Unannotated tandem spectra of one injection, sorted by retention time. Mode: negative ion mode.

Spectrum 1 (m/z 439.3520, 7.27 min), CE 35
92.864 [57] | 99.094 [54] | 101.943 [54] | 154.861 [62] | 166.923 [100]

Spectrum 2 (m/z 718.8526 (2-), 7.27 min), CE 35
147.299 [22] | 147.308 [48] | 147.318 [31] | 147.327 [21] | 173.407 [100] | 174.955 [44] | 310.930 [24] | 378.917 [31] | 540.262 [22] | 672.358 [87]

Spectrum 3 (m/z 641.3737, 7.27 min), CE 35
80.981 [9] | 104.881 [9] | 221.815 [8] | 262.123 [8] | 463.272 [27] | 464.275 [75] | 491.124 [10] | 505.319 [17] | 506.320 [74] | 596.370 [100]

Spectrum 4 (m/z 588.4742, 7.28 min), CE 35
76.038 [21] | 112.985 [39] | 128.047 [21] | 128.075 [20] | 316.945 [34] | 546.603 [27] | 552.498 [65] | 556.949 [23] | 588.475 [100]

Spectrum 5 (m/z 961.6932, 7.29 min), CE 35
124.850 [73] | 137.034 [66] | 166.214 [81] | 240.979 [89] | 287.079 [98] | 304.319 [96] | 367.988 [100] | 411.201 [85] | 423.286 [88] | 685.049 [100]

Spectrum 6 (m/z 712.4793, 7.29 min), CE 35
84.980 [21] | 91.913 [21] | 100.934 [70] | 115.921 [53] | 158.976 [100] | 184.131 [23] | 327.050 [25] | 340.117 [30] | 472.432 [25] | 555.453 [22]

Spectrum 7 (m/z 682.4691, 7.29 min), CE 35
100.933 [92] | 104.961 [4] | 104.965 [3] | 115.920 [57] | 158.974 [100] | 399.923 [4] | 463.914 [3] | 563.946 [4] | 649.811 [3]

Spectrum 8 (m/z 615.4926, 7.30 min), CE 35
104.923 [74] | 108.898 [66] | 151.975 [73] | 309.742 [96] | 385.688 [100] | 430.724 [83] | 517.873 [87]

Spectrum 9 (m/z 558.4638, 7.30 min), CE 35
120.907 [38] | 219.796 [37] | 236.907 [31] | 311.924 [34] | 395.132 [36] | 558.462 [100]

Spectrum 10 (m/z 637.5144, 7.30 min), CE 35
84.009 [14] | 112.985 [100] | 290.964 [13] | 440.219 [16] | 552.499 [29]

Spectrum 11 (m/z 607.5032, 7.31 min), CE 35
195.138 [11] | 206.057 [7] | 219.138 [23] | 223.133 [41] | 247.133 [24] | 280.094 [17] | 291.122 [34] | 337.164 [100] | 504.344 [20] | 561.414 [7]

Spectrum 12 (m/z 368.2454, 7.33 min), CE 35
199.045 [27] | 224.076 [47] | 250.035 [14] | 258.771 [17] | 286.050 [17] | 296.097 [51] | 324.092 [100]

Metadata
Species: Homo sapiens
Acquired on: Obitrap ID-X Tribrid
Method: HILIC, negative ESI, metabolomics
Material: tibial bone
Time: 2-10 days (fresh, pre-placement)
Clinical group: deceased body donor
Decomposition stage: Fresh
Project: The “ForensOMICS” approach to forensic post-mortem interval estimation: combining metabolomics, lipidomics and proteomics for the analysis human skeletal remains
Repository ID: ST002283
